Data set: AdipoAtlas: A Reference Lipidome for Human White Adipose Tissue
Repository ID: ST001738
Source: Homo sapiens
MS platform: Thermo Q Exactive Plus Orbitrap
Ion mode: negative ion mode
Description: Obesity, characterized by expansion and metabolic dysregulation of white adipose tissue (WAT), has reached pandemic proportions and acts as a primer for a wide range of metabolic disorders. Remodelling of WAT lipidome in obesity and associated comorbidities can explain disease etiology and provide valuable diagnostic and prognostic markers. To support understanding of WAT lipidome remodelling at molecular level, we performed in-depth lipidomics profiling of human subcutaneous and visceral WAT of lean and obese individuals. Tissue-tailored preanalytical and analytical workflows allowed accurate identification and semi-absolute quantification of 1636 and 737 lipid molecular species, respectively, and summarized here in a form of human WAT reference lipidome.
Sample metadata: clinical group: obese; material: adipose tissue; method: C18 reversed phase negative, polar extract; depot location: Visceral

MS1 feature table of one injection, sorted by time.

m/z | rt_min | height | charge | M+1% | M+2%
208.073 | 1.15 | 3.8e4 | - | - | -
188.111 | 1.16 | 6.0e4 | - | - | -
395.894 | 1.16 | 5.9e4 | - | - | -
257.103 | 1.16 | 5.6e4 | - | - | -
392.896 | 1.16 | 5.2e4 | - | - | -
802.816 | 1.16 | 4.3e4 | - | - | -
151.040 | 1.17 | 2.4e5 | 1 | 10 | -
530.866 | 1.17 | 1.4e5 | - | - | -
180.016 | 1.17 | 1.4e5 | - | - | -
582.881 | 1.17 | 1.0e5 | - | - | -
193.090 | 1.17 | 7.7e4 | - | - | -
183.005 | 1.17 | 6.1e4 | - | - | -
245.956 | 1.17 | 4.5e4 | - | - | -
121.029 | 1.17 | 9.8e5 | - | - | -
163.034 | 1.17 | 8.9e5 | - | - | -
187.098 | 1.17 | 8.7e5 | - | - | -
390.994 | 1.17 | 3.6e5 | 1 | 17 | 9
143.071 | 1.17 | 2.8e5 | - | - | -
199.098 | 1.17 | 2.1e5 | - | - | -
137.024 | 1.17 | 1.6e5 | - | - | -
207.060 | 1.17 | 1.1e5 | - | - | -
197.082 | 1.17 | 9.5e4 | - | - | -
144.045 | 1.17 | 8.4e4 | - | - | -
734.828 | 1.17 | 6.9e4 | - | - | -
259.119 | 1.17 | 6.8e4 | - | - | -
241.108 | 1.17 | 5.5e4 | - | - | -
132.075 | 1.17 | 5.1e4 | - | - | -
113.061 | 1.17 | 5.0e4 | - | - | -
450.918 | 1.17 | 5.0e4 | - | - | -
261.134 | 1.17 | 4.8e4 | - | - | -
193.087 | 1.17 | 4.4e4 | - | - | -
165.031 | 1.17 | 4.2e4 | - | - | -
123.081 | 1.17 | 3.7e4 | - | - | -
325.059 | 1.18 | 3.2e5 | 1 | 21 | 10
462.878 | 1.18 | 2.1e5 | - | - | -
213.113 | 1.18 | 1.3e5 | - | - | -
598.853 | 1.18 | 1.3e5 | - | - | -
236.078 | 1.18 | 9.6e4 | - | - | -
228.969 | 1.18 | 9.6e4 | - | - | -
362.941 | 1.18 | 9.3e4 | - | - | -
396.891 | 1.18 | 9.2e4 | - | - | -
231.124 | 1.18 | 8.5e4 | - | - | -
199.059 | 1.18 | 7.5e4 | - | - | -
193.051 | 1.18 | 6.3e4 | - | - | -
172.098 | 1.18 | 6.1e4 | - | - | -
272.959 | 1.18 | 5.4e4 | - | - | -
322.904 | 1.18 | 4.5e4 | - | - | -
259.924 | 1.18 | 4.2e4 | - | - | -
237.074 | 1.18 | 4.0e4 | - | - | -
407.208 | 1.18 | 3.9e4 | - | - | -
386.859 | 1.18 | 3.8e4 | - | - | -
175.097 | 1.19 | 2.7e5 | - | - | -
464.878 | 1.19 | 3.9e4 | - | - | -
131.071 | 1.20 | 7.8e5 | - | - | -
201.113 | 1.20 | 3.1e5 | - | - | -
226.971 | 1.20 | 2.0e5 | - | - | -
198.041 | 1.20 | 1.6e5 | - | - | -
514.893 | 1.20 | 1.3e5 | - | - | -
270.961 | 1.20 | 1.3e5 | - | - | -
446.906 | 1.20 | 1.3e5 | - | - | -
243.124 | 1.20 | 1.1e5 | - | - | -
164.037 | 1.20 | 8.4e4 | - | - | -
219.060 | 1.20 | 6.7e4 | - | - | -
179.028 | 1.20 | 5.7e4 | - | - | -
179.071 | 1.20 | 5.4e4 | - | - | -
219.124 | 1.20 | 5.4e4 | - | - | -
127.076 | 1.20 | 4.7e4 | - | - | -
342.873 | 1.20 | 4.5e4 | - | - | -
236.096 | 1.20 | 4.1e4 | - | - | -
155.071 | 1.21 | 1.0e5 | - | - | -
122.033 | 1.21 | 8.1e4 | - | - | -
135.045 | 1.21 | 8.0e4 | - | - | -
386.981 | 1.21 | 6.1e4 | - | - | -
365.888 | 1.21 | 5.1e4 | - | - | -
262.958 | 1.21 | 4.6e4 | - | - | -
332.219 | 1.21 | 4.3e4 | - | - | -
247.119 | 1.21 | 3.9e4 | - | - | -
433.876 | 1.21 | 3.9e4 | - | - | -
392.912 | 1.21 | 3.8e4 | - | - | -
168.030 | 1.22 | 7.2e4 | - | - | -
165.068 | 1.23 | 1.5e5 | - | - | -
222.985 | 1.23 | 6.0e4 | - | - | -
157.087 | 1.23 | 2.5e5 | 1 | 11 | -
189.113 | 1.23 | 2.2e5 | - | - | -
125.097 | 1.23 | 9.0e4 | - | - | -
181.087 | 1.23 | 8.1e4 | - | - | -
177.049 | 1.23 | 6.7e4 | - | - | -
275.072 | 1.23 | 4.2e4 | - | - | -
211.098 | 1.24 | 9.0e4 | - | - | -
257.140 | 1.24 | 6.2e4 | - | - | -
183.103 | 1.25 | 2.9e5 | 1 | 12 | -
213.075 | 1.25 | 1.4e5 | - | - | -
239.129 | 1.25 | 6.4e4 | - | - | -
169.087 | 1.26 | 2.7e5 | 1 | 12 | 9
422.957 | 1.26 | 8.8e4 | - | - | -
228.160 | 1.26 | 8.7e4 | - | - | -
203.129 | 1.26 | 8.1e4 | - | - | -
369.174 | 1.26 | 7.2e4 | - | - | -
424.955 | 1.26 | 5.9e4 | - | - | -
139.023 | 1.26 | 4.6e4 | - | - | -
437.198 | 1.26 | 4.0e4 | - | - | -
159.103 | 1.27 | 4.5e5 | - | - | -
209.039 | 1.27 | 3.3e5 | - | - | -
360.828 | 1.27 | 8.9e4 | - | - | -
225.113 | 1.27 | 8.8e4 | - | - | -
358.831 | 1.27 | 7.1e4 | - | - | -
362.826 | 1.27 | 5.0e4 | - | - | -
189.017 | 1.27 | 4.6e4 | - | - | -
306.938 | 1.27 | 3.9e4 | - | - | -
209.085 | 1.29 | 6.1e4 | - | - | -
138.020 | 1.30 | 7.3e5 | - | - | -
150.002 | 1.30 | 1.7e5 | - | - | -
215.129 | 1.30 | 9.6e4 | - | - | -
182.021 | 1.30 | 3.9e4 | - | - | -
227.129 | 1.30 | 1.2e5 | - | - | -
190.051 | 1.30 | 6.1e4 | - | - | -
228.010 | 1.31 | 6.7e4 | - | - | -
197.118 | 1.31 | 5.3e4 | - | - | -
191.932 | 1.31 | 4.4e4 | - | - | -
310.164 | 1.32 | 1.2e5 | 1 | 15 | -
209.095 | 1.32 | 8.7e4 | - | - | -
498.290 | 1.32 | 6.2e4 | - | - | -
320.953 | 1.32 | 6.0e4 | - | - | -
472.834 | 1.32 | 5.7e4 | - | - | -
266.176 | 1.32 | 5.6e4 | - | - | -
173.118 | 1.33 | 4.2e5 | 1 | 10 | -
185.118 | 1.33 | 1.6e5 | - | - | -
144.943 | 1.33 | 7.6e4 | - | - | -
160.106 | 1.33 | 5.1e4 | - | - | -
141.092 | 1.34 | 7.6e4 | - | - | -
156.066 | 1.34 | 6.8e4 | - | - | -
342.174 | 1.34 | 5.3e4 | - | - | -
322.951 | 1.34 | 4.2e4 | - | - | -
223.055 | 1.35 | 5.1e5 | 1 | 10 | 5
353.161 | 1.35 | 5.4e4 | - | - | -
308.864 | 1.35 | 3.9e4 | - | - | -
265.875 | 1.36 | 6.3e4 | - | - | -
300.963 | 1.37 | 5.6e5 | 1 | 13 | 67
267.002 | 1.37 | 1.9e5 | 1 | 13 | 40
162.026 | 1.37 | 1.4e5 | - | - | -
310.992 | 1.37 | 1.4e5 | 1 | 15 | 50
165.979 | 1.38 | 3.8e5 | 1 | 9 | -
152.035 | 1.38 | 2.8e5 | 1 | 8 | -
263.878 | 1.38 | 1.2e5 | - | - | -
304.959 | 1.38 | 9.3e4 | - | - | -
336.859 | 1.38 | 8.7e4 | - | - | -
172.106 | 1.39 | 4.4e4 | - | - | -
159.887 | 1.40 | 5.6e4 | - | - | -
145.942 | 1.40 | 4.7e4 | - | - | -
227.894 | 1.42 | 2.1e5 | - | - | -
199.134 | 1.42 | 1.7e5 | - | - | -
223.902 | 1.42 | 4.2e4 | - | - | -
197.902 | 1.43 | 2.8e5 | - | - | -
123.902 | 1.43 | 1.5e5 | - | - | -
199.899 | 1.43 | 9.2e4 | - | - | -
189.871 | 1.43 | 8.6e4 | - | - | -
307.856 | 1.43 | 8.3e4 | - | - | -
125.873 | 1.43 | 4.4e5 | - | - | -
171.103 | 1.43 | 4.3e5 | - | - | -
103.920 | 1.43 | 7.8e4 | - | - | -
329.233 | 1.43 | 7.2e4 | - | - | -
135.902 | 1.43 | 4.5e4 | - | - | -
237.070 | 1.44 | 5.8e5 | 1 | 12 | 5
146.923 | 1.44 | 1.1e5 | - | - | -
334.969 | 1.45 | 7.5e4 | - | - | -
113.926 | 1.45 | 4.8e4 | - | - | -
217.144 | 1.46 | 7.3e4 | - | - | -
336.967 | 1.46 | 5.0e4 | - | - | -
249.153 | 1.46 | 4.6e4 | - | - | -
187.134 | 1.47 | 1.1e5 | 1 | 14 | -
115.076 | 1.48 | 4.9e4 | - | - | -
163.941 | 1.49 | 6.9e4 | - | - | -
215.868 | 1.50 | 8.7e5 | - | - | -
115.921 | 1.51 | 1.1e6 | - | - | -
241.145 | 1.51 | 6.5e4 | - | - | -
267.074 | 1.52 | 5.9e4 | - | - | -
117.929 | 1.55 | 2.3e5 | - | - | -
213.873 | 1.55 | 6.8e4 | - | - | -
115.921 | 1.57 | 1.2e6 | - | - | -
221.082 | 1.57 | 1.2e6 | 1 | 12 | -
132.868 | 1.57 | 8.4e5 | - | - | -
144.923 | 1.57 | 2.5e5 | - | - | -
129.936 | 1.57 | 2.1e5 | - | - | -
280.192 | 1.57 | 1.7e5 | - | - | -
209.834 | 1.57 | 1.3e5 | - | - | -
289.069 | 1.57 | 9.7e4 | 1 | 15 | -
166.051 | 1.57 | 9.0e4 | - | - | -
211.134 | 1.57 | 8.2e4 | - | - | -
165.894 | 1.57 | 4.9e4 | - | - | -
205.936 | 1.57 | 4.1e4 | - | - | -
231.932 | 1.58 | 2.0e5 | - | - | -
174.926 | 1.58 | 7.8e4 | - | - | -
338.859 | 1.58 | 5.5e4 | - | - | -
298.110 | 1.58 | 5.0e4 | - | - | -
173.926 | 1.59 | 5.7e5 | - | - | -
118.927 | 1.60 | 7.0e4 | - | - | -
272.187 | 1.60 | 6.7e4 | - | - | -
297.107 | 1.62 | 2.8e5 | - | - | -
187.874 | 1.62 | 1.2e5 | - | - | -
207.976 | 1.62 | 7.6e4 | - | - | -
145.931 | 1.62 | 4.4e4 | - | - | -
213.150 | 1.62 | 4.1e4 | - | - | -
298.202 | 1.63 | 9.6e4 | 1 | 18 | -
129.867 | 1.63 | 4.9e4 | - | - | -
134.988 | 1.64 | 8.7e4 | - | - | -
211.088 | 1.64 | 4.1e4 | - | - | -
100.926 | 1.64 | 3.7e4 | - | - | -
235.926 | 1.65 | 7.4e5 | 1 | 6 | -
219.863 | 1.65 | 1.1e5 | - | - | -
233.931 | 1.65 | 5.5e4 | - | - | -
288.937 | 1.65 | 5.4e4 | - | - | -
231.871 | 1.65 | 3.7e4 | - | - | -
290.197 | 1.66 | 9.7e4 | - | - | -
339.074 | 1.66 | 6.2e4 | - | - | -
210.950 | 1.66 | 4.4e4 | - | - | -
199.851 | 1.66 | 4.1e4 | - | - | -
202.929 | 1.66 | 3.9e4 | - | - | -
163.847 | 1.67 | 6.7e4 | - | - | -
122.894 | 1.67 | 5.9e4 | - | - | -
184.916 | 1.67 | 5.2e4 | - | - | -
443.831 | 1.67 | 4.6e4 | - | - | -
255.124 | 1.67 | 3.9e4 | - | - | -
132.868 | 1.68 | 8.6e5 | - | - | -
187.942 | 1.68 | 9.3e4 | - | - | -
229.874 | 1.68 | 8.6e4 | - | - | -
196.885 | 1.68 | 6.0e4 | - | - | -
115.921 | 1.68 | 1.1e6 | - | - | -
217.865 | 1.68 | 5.6e5 | - | - | -
150.983 | 1.68 | 2.7e5 | - | - | -
127.870 | 1.68 | 2.6e5 | - | - | -
207.103 | 1.68 | 7.4e4 | - | - | -
152.978 | 1.68 | 5.9e4 | - | - | -
117.919 | 1.68 | 4.3e4 | - | - | -
207.931 | 1.69 | 5.6e5 | - | - | -
205.840 | 1.69 | 3.7e5 | - | - | -
236.078 | 1.69 | 8.8e4 | - | - | -
268.868 | 1.69 | 4.8e4 | - | - | -
239.903 | 1.70 | 5.9e4 | - | - | -
179.936 | 1.70 | 4.2e4 | - | - | -
153.913 | 1.70 | 3.9e4 | - | - | -
225.897 | 1.71 | 6.4e5 | - | - | -
157.863 | 1.71 | 4.8e4 | - | - | -
114.934 | 1.74 | 1.2e5 | - | - | -
148.919 | 1.74 | 5.5e4 | - | - | -
164.072 | 1.74 | 4.3e4 | - | - | -
221.842 | 1.74 | 3.8e4 | - | - | -
193.087 | 1.75 | 8.3e4 | - | - | -
253.145 | 1.75 | 8.0e4 | - | - | -
375.843 | 1.75 | 4.4e4 | - | - | -
173.118 | 1.75 | 3.5e5 | 1 | 10 | -
135.031 | 1.75 | 1.7e5 | - | - | -
125.899 | 1.76 | 5.1e4 | - | - | -
207.837 | 1.77 | 3.9e5 | - | - | -
229.144 | 1.77 | 8.3e4 | - | - | -
176.962 | 1.77 | 6.3e4 | - | - | -
288.937 | 1.77 | 4.9e4 | - | - | -
304.909 | 1.78 | 4.9e4 | - | - | -
246.886 | 1.78 | 4.6e4 | - | - | -
219.845 | 1.80 | 5.5e4 | - | - | -
136.892 | 1.81 | 5.0e4 | - | - | -
270.208 | 1.81 | 5.9e4 | - | - | -
197.808 | 1.81 | 5.7e4 | - | - | -
146.923 | 1.83 | 1.2e5 | - | - | -
161.850 | 1.83 | 6.6e4 | - | - | -
134.895 | 1.84 | 1.4e5 | - | - | -
177.092 | 1.84 | 5.7e4 | - | - | -
261.107 | 1.84 | 5.5e4 | - | - | -
195.811 | 1.85 | 4.9e4 | - | - | -
427.859 | 1.86 | 4.4e4 | - | - | -
322.887 | 1.87 | 5.5e4 | - | - | -
293.087 | 1.91 | 8.8e4 | - | - | -
163.897 | 1.93 | 1.4e5 | - | - | -
371.901 | 1.94 | 6.6e4 | - | - | -
288.937 | 1.94 | 6.2e4 | - | - | -
132.868 | 1.94 | 8.3e5 | - | - | -
201.150 | 1.94 | 4.7e4 | - | - | -
359.871 | 1.94 | 4.2e4 | - | - | -
448.307 | 1.98 | 1.0e5 | 1 | 29 | -
119.907 | 2.00 | 7.9e4 | - | - | -
214.051 | 2.00 | 4.8e4 | - | - | -
288.937 | 2.05 | 5.3e4 | - | - | -
236.105 | 2.06 | 5.7e5 | - | - | -
193.123 | 2.08 | 4.5e4 | - | - | -
211.134 | 2.09 | 1.1e5 | - | - | -
293.184 | 2.10 | 7.5e4 | - | - | -
377.137 | 2.12 | 5.1e4 | - | - | -
272.036 | 2.13 | 1.0e5 | - | - | -
293.167 | 2.14 | 1.1e5 | - | - | -
207.139 | 2.14 | 5.3e4 | - | - | -
433.093 | 2.14 | 4.6e4 | - | - | -
387.286 | 2.15 | 1.1e5 | 1 | 27 | -
381.150 | 2.16 | 2.0e5 | 1 | 20 | 15
361.163 | 2.17 | 1.1e6 | 1 | 19 | 2
428.069 | 2.17 | 3.8e5 | 1 | 20 | 31
351.134 | 2.17 | 1.3e5 | - | - | -
237.109 | 2.17 | 1.2e5 | - | - | -
310.174 | 2.17 | 1.1e5 | - | - | -
497.138 | 2.17 | 9.2e4 | - | - | -
640.271 | 2.17 | 6.1e4 | 1 | 37 | -
430.154 | 2.17 | 5.4e4 | - | - | -
383.072 | 2.17 | 5.2e4 | - | - | -
565.125 | 2.17 | 3.9e4 | - | - | -
221.155 | 2.18 | 5.9e5 | 1 | 15 | -
409.145 | 2.18 | 5.4e5 | 1 | 22 | 3
418.041 | 2.18 | 3.6e5 | 1 | 16 | 62
438.098 | 2.18 | 2.8e5 | 1 | 23 | -
220.146 | 2.18 | 1.9e5 | 1 | 16 | -
423.134 | 2.18 | 1.6e5 | 1 | 25 | -
329.153 | 2.18 | 1.5e5 | 1 | 21 | 33
376.098 | 2.18 | 1.3e5 | - | - | -
461.088 | 2.18 | 1.1e5 | 1 | 26 | -
529.075 | 2.18 | 7.0e4 | 1 | 27 | 29
267.160 | 2.18 | 6.7e4 | - | - | -
391.074 | 2.18 | 4.6e4 | - | - | -
422.035 | 2.18 | 4.1e4 | - | - | -
412.075 | 2.18 | 4.1e4 | - | - | -
491.121 | 2.19 | 1.3e5 | 1 | 30 | -
611.317 | 2.19 | 1.0e5 | 1 | 41 | -
609.341 | 2.19 | 7.5e4 | 1 | 34 | -
413.125 | 2.19 | 5.3e4 | - | - | -
419.122 | 2.19 | 5.0e4 | - | - | -
337.183 | 2.19 | 4.8e4 | - | - | -
506.086 | 2.19 | 4.6e4 | - | - | -
236.105 | 2.19 | 9.3e5 | - | - | -
429.151 | 2.19 | 2.7e5 | - | - | -
393.101 | 2.19 | 2.0e5 | 1 | 21 | -
422.104 | 2.19 | 8.1e4 | - | - | -
587.359 | 2.19 | 7.4e4 | 1 | 38 | -
143.108 | 2.19 | 5.0e4 | - | - | -
353.132 | 2.19 | 4.6e4 | - | - | -
309.171 | 2.20 | 6.4e5 | - | - | -
187.134 | 2.20 | 2.0e5 | 1 | 12 | -
293.185 | 2.20 | 8.7e4 | - | - | -
378.153 | 2.20 | 8.4e4 | - | - | -
209.155 | 2.20 | 5.7e4 | - | - | -
401.103 | 2.20 | 5.4e4 | - | - | -
293.187 | 2.20 | 4.6e4 | - | - | -
559.109 | 2.21 | 5.3e4 | - | - | -
377.158 | 2.24 | 4.0e4 | - | - | -
396.247 | 2.26 | 4.9e4 | - | - | -
195.139 | 2.32 | 2.6e5 | 1 | 11 | -
395.244 | 2.32 | 2.2e5 | - | - | -
307.116 | 2.32 | 9.5e4 | 1 | 16 | -
288.937 | 2.35 | 6.1e4 | - | - | -
132.868 | 2.38 | 1.1e6 | - | - | -
548.091 | 2.39 | 6.8e4 | - | - | -
201.150 | 2.39 | 4.7e4 | - | - | -
538.062 | 2.43 | 5.6e4 | - | - | -
288.937 | 2.44 | 7.0e4 | - | - | -
459.203 | 2.44 | 4.6e4 | 1 | 29 | -
558.119 | 2.45 | 7.0e4 | - | - | -
227.129 | 2.46 | 7.7e4 | 1 | 18 | -
260.916 | 2.47 | 4.8e4 | - | - | -
148.939 | 2.49 | 5.5e4 | - | - | -
132.868 | 2.50 | 1.1e6 | - | - | -
194.082 | 2.51 | 2.8e5 | 1 | 11 | -
239.949 | 2.51 | 1.5e5 | - | - | -
215.165 | 2.52 | 5.3e4 | - | - | -
163.847 | 2.52 | 5.1e4 | - | - | -
411.881 | 2.52 | 3.9e4 | - | - | -
192.929 | 2.53 | 1.6e5 | - | - | -
524.849 | 2.53 | 6.3e4 | - | - | -
320.886 | 2.54 | 2.2e5 | - | - | -
294.953 | 2.54 | 6.8e4 | - | - | -
207.919 | 2.54 | 5.4e4 | - | - | -
176.979 | 2.55 | 5.0e4 | - | - | -
336.859 | 2.57 | 5.6e4 | - | - | -
241.946 | 2.57 | 5.2e4 | - | - | -
388.874 | 2.58 | 1.1e5 | - | - | -
313.239 | 2.58 | 4.4e4 | - | - | -
288.937 | 2.58 | 6.7e4 | - | - | -
310.858 | 2.58 | 5.4e4 | - | - | -
132.868 | 2.59 | 1.1e6 | - | - | -
230.766 | 2.61 | 1.3e5 | - | - | -
456.861 | 2.62 | 9.5e4 | - | - | -
132.868 | 2.64 | 1.1e6 | - | - | -
249.150 | 2.64 | 5.4e4 | - | - | -
164.836 | 2.64 | 5.2e4 | - | - | -
249.978 | 2.64 | 2.6e5 | - | - | -
232.764 | 2.64 | 1.4e5 | - | - | -
161.850 | 2.64 | 5.8e4 | - | - | -
112.986 | 2.67 | 1.2e6 | - | - | -
194.924 | 2.68 | 6.7e4 | - | - | -
132.868 | 2.70 | 1.1e6 | - | - | -
197.890 | 2.70 | 3.8e4 | - | - | -
146.939 | 2.71 | 7.9e5 | - | - | -
311.223 | 2.71 | 8.4e4 | - | - | -
288.936 | 2.74 | 6.5e4 | - | - | -
267.197 | 2.75 | 2.0e5 | 1 | 17 | -
234.761 | 2.75 | 9.6e4 | - | - | -
293.087 | 2.75 | 7.5e4 | - | - | -
229.920 | 2.77 | 6.6e4 | - | - | -
288.937 | 2.77 | 6.3e4 | - | - | -
231.918 | 2.77 | 4.4e4 | - | - | -
338.023 | 2.77 | 3.9e4 | - | - | -
319.098 | 2.78 | 4.2e4 | - | - | -
160.842 | 2.80 | 1.5e5 | - | - | -
311.187 | 2.80 | 1.1e5 | 1 | 21 | -
276.023 | 2.80 | 4.8e4 | - | - | -
286.051 | 2.82 | 2.4e5 | 1 | 13 | -
